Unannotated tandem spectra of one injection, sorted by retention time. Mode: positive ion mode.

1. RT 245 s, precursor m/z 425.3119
80.948	131
115.074	92
117.089	999
118.998	88
130.998	110
131.959	123
145.103	110
152.977	110
162.959	149
169.018	101
170.990	114
175.134	368
186.959	96
219.044	110
224.980	123
227.923	158
228.914	110
241.943	232
245.943	88
246.919	101
247.939	92
263.918	153
274.935	92
289.102	83
305.098	110
328.089	110
349.180	83
353.816	101
376.462	105
377.025	880
386.019	491
386.052	149
390.003	83
395.023	215
425.307	732

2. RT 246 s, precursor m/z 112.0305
84.017	265
90.017	220
93.021	577
98.010	87
98.909	42
99.018	257
100.989	57
103.026	82
112.028	999

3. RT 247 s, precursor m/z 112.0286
75.003	79
83.048	76
84.016	286
88.006	79
93.020	962
98.975	81
99.022	467
102.025	165
106.030	84
112.028	999

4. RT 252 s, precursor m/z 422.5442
86.973	89
98.976	124
115.041	154
131.004	139
149.013	661
163.947	159
167.023	303
171.113	169
173.099	144
181.090	169
193.905	99
195.104	119
205.967	214
210.918	124
211.925	109
223.089	99
232.927	94
243.940	94
248.912	89
289.945	209
291.933	89
295.809	94
306.936	114
331.220	119
332.955	85
336.316	85
351.956	104
366.997	94
376.715	259
376.876	114
377.017	999
385.031	189
386.020	363
395.832	89
420.257	139

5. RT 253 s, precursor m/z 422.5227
79.056	188
131.003	257
147.117	137
149.011	622
167.021	251
168.023	120
195.960	143
209.105	103
224.976	166
226.912	148
227.204	171
245.928	114
261.077	120
264.004	131
269.923	143
287.954	108
288.011	154
297.990	154
308.192	211
313.939	103
334.945	131
347.926	148
352.864	166
354.980	108
356.962	257
376.323	160
376.445	194
376.797	137
377.023	999
378.024	251
378.999	171
399.989	108
413.973	194

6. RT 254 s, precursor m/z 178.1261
119.050	783
131.002	459
132.999	486
159.082	864
167.026	999
176.042	648

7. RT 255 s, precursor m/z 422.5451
100.995	112
131.002	894
142.999	199
145.135	124
149.012	999
167.020	199
169.950	118
212.915	205
227.925	174
243.938	143
247.932	124
266.004	180
268.921	143
268.987	174
314.027	174
317.992	168
321.015	124
331.950	273
344.001	192
347.040	211
351.809	118
351.962	180
355.865	149
361.191	149
373.961	186
376.405	261
376.978	211
377.017	832
377.659	174
385.452	149
386.018	422
405.207	136
415.967	161
420.205	168
421.008	149

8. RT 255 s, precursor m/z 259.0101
100.078	106
102.031	191
110.063	65
131.000	285
143.072	53
149.014	285
151.015	59
166.981	206
167.024	229
184.990	540
202.952	68
203.004	253
204.006	76
213.163	100
217.102	53
223.050	999

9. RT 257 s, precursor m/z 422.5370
74.957	146
112.996	251
131.003	728
149.014	999
192.058	139
196.922	185
197.162	225
207.937	119
214.015	159
215.055	139
229.984	132
238.010	132
242.931	225
254.937	199
308.996	251
309.958	324
316.940	165
329.090	152
337.035	119
337.969	106
345.718	172
355.962	172
372.154	185
376.381	404
376.704	126
377.021	516
378.905	232
391.356	139
391.995	245
394.241	185
395.440	139
413.317	251

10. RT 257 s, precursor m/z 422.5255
97.956	96
116.988	122
119.000	126
131.000	384
149.013	323
167.027	515
167.999	122
169.019	92
193.070	122
214.192	122
227.200	122
229.945	100
247.922	175
261.024	92
265.946	205
272.934	96
312.861	109
322.845	96
327.214	153
341.661	148
348.065	131
351.963	222
353.963	96
373.968	113
376.740	253
377.019	999
380.115	126
383.428	96
386.027	257
387.027	144
394.970	144
397.021	183
403.008	126
417.200	153
417.968	105
420.301	140

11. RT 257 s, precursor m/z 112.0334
74.977	71
75.041	93
84.015	504
85.016	119
90.013	71
93.021	999
97.011	173
98.007	109
98.998	67
99.019	302
101.027	132
106.031	103

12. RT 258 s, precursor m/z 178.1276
82.982	358
112.028	481
119.049	975
131.002	617
137.045	284
149.013	999
167.020	740

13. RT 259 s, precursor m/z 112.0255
75.013	134
83.086	90
84.016	96
88.953	90
90.016	101
93.021	999
95.083	88
99.020	378
99.136	71
106.030	79

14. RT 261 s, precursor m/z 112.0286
75.012	75
84.017	205
84.113	73
88.954	61
90.014	165
92.913	57
93.022	636
94.017	100
97.009	42
99.022	427
100.941	48
106.014	40
106.026	46
106.963	48
112.029	999

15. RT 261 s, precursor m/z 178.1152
75.907	405
91.053	264
98.988	256
119.048	999
130.998	240
149.012	843
167.029	182

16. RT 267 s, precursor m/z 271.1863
93.073	81
109.101	78
120.083	61
131.001	98
150.018	54
173.065	81
184.989	68
185.967	91
188.929	71
196.923	95
196.983	71
210.076	85
214.956	112
223.049	75
226.226	75
230.243	75
252.106	95
269.168	98
271.189	999

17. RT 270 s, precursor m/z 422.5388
83.083	208
98.977	328
116.984	160
128.075	192
131.002	551
149.010	232
164.984	176
167.027	368
182.946	200
230.929	176
247.931	168
248.976	200
255.232	264
280.956	248
284.842	208
284.881	168
285.066	184
289.942	312
294.975	224
296.150	192
313.951	216
319.221	224
328.983	168
331.953	176
346.850	224
348.995	192
352.944	184
364.904	192
374.917	296
375.190	176
376.928	200
377.021	999
379.882	168
386.017	288
387.015	224
401.084	200

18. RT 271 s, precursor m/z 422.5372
131.001	539
149.008	203
167.024	999
168.003	310
168.028	292
190.953	230
206.969	407
209.933	283
211.148	195
216.964	389
229.924	310
245.937	310
247.901	186
247.937	433
248.915	186
258.953	195
259.986	177
289.949	177
292.937	239
293.138	203
312.019	300
312.932	186
322.846	239
327.006	186
330.973	212
331.932	212
333.010	186
351.952	212
374.379	186
376.861	195
377.021	513
379.230	230
386.028	336
393.967	239
396.215	327
397.029	371

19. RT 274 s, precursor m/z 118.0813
74.953	65
118.085	999

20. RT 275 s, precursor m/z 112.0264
81.008	55
84.016	430
89.005	68
90.014	132
93.021	999
94.023	55
97.012	64
99.020	345
100.990	53
102.027	68
107.012	40
109.038	72
112.029	728

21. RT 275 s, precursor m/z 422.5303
100.990	297
122.996	218
130.995	198
135.030	178
149.009	198
154.016	218
167.022	841
171.113	208
171.983	366
183.044	208
193.006	178
234.893	317
239.072	237
245.933	613
247.934	178
250.978	228
265.109	257
268.993	277
278.005	228
302.848	277
309.948	198
318.950	277
321.940	356
336.936	208
338.937	346
351.010	326
360.808	218
373.963	208
376.785	326
377.018	999
385.744	317
386.021	504
397.966	208
398.031	326
415.969	307
420.263	208

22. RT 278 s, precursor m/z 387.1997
143.073	59
166.982	62
188.913	114
199.074	68
225.160	75
234.880	85
244.174	75
259.066	65
271.118	101
272.842	62
275.081	65
279.197	75
295.886	62
296.027	75
298.982	88
311.328	124
312.938	68
339.175	65
339.370	101
341.194	62
342.887	68
351.032	91
363.400	72
369.192	114
383.338	52
385.285	143
385.317	68
385.348	146
387.202	999

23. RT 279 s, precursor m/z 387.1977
81.068	63
91.056	85
99.068	71
107.090	92
130.999	49
133.037	47
150.973	71
165.132	56
168.989	59
171.062	49
205.198	54
243.120	42
247.940	54
277.136	54
290.926	71
313.136	45
324.152	61
335.261	61
349.938	56
351.121	61
369.031	75
383.198	59
385.292	49
387.203	999

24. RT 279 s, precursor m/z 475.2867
99.986	91
125.058	58
129.105	91
182.113	64
188.999	49
220.006	85
266.160	82
282.858	55
298.144	112
300.891	64
340.257	64
371.235	58
394.859	58
398.685	82
404.079	58
409.810	58
427.004	64
461.713	82
472.339	79
475.291	999

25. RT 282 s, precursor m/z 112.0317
75.012	97
75.044	57
84.015	112
90.016	148
93.020	999
97.010	60
98.006	112
99.019	226
99.946	57
108.032	130
112.029	763

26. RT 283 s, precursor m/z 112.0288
80.011	74
84.016	234
90.018	65
93.021	999
98.989	72
99.020	488
102.027	169
112.029	948

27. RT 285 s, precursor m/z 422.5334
98.976	182
131.003	460
149.013	999
167.019	145
168.027	121
184.973	206
185.036	121
193.158	133
212.925	145
221.941	151
227.200	133
229.031	188
247.927	230
248.042	145
252.870	133
266.305	182
269.938	115
274.936	109
277.334	109
325.970	121
346.911	170
359.244	145
365.202	109
376.070	127
376.735	242
377.020	145
386.025	224
402.027	182
412.498	151
414.828	121

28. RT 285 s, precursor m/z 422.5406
112.028	206
131.001	617
145.019	166
149.014	255
185.033	343
185.951	304
187.032	294
208.964	225
210.923	186
219.133	176
231.071	372
239.942	186
247.247	225
247.976	215
257.134	215
258.029	196
264.088	274
265.951	274
289.937	176
290.951	225
329.967	304
331.956	166
376.426	294
376.724	166
377.029	999
377.259	294
386.020	294
391.974	176
394.970	362
398.105	284
412.959	176
414.973	186

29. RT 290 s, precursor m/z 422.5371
82.980	283
131.004	378
132.105	338
134.995	378
149.014	999
157.001	419
165.942	391
172.938	324
181.084	378
185.034	364
203.053	324
205.923	297
216.923	257
228.908	446
232.921	351
270.034	270
287.942	351
293.940	257
310.930	378
312.950	459
314.098	364
334.949	283
336.950	405
347.175	324
352.944	297
353.946	459
358.015	378
370.422	391
376.716	324
377.974	446
383.079	270
385.943	432
386.032	391
396.960	351
411.974	351
415.977	283

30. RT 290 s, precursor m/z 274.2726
93.022	146
106.087	100
128.104	73
159.080	63
182.953	70
182.990	100
191.991	129
200.952	93
239.018	106
241.950	93
246.914	70
255.153	110
274.276	999

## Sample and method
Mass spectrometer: maXis
Study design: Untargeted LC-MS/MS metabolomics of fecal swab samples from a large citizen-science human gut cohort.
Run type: blank
Study: AmericanGut3K dataset
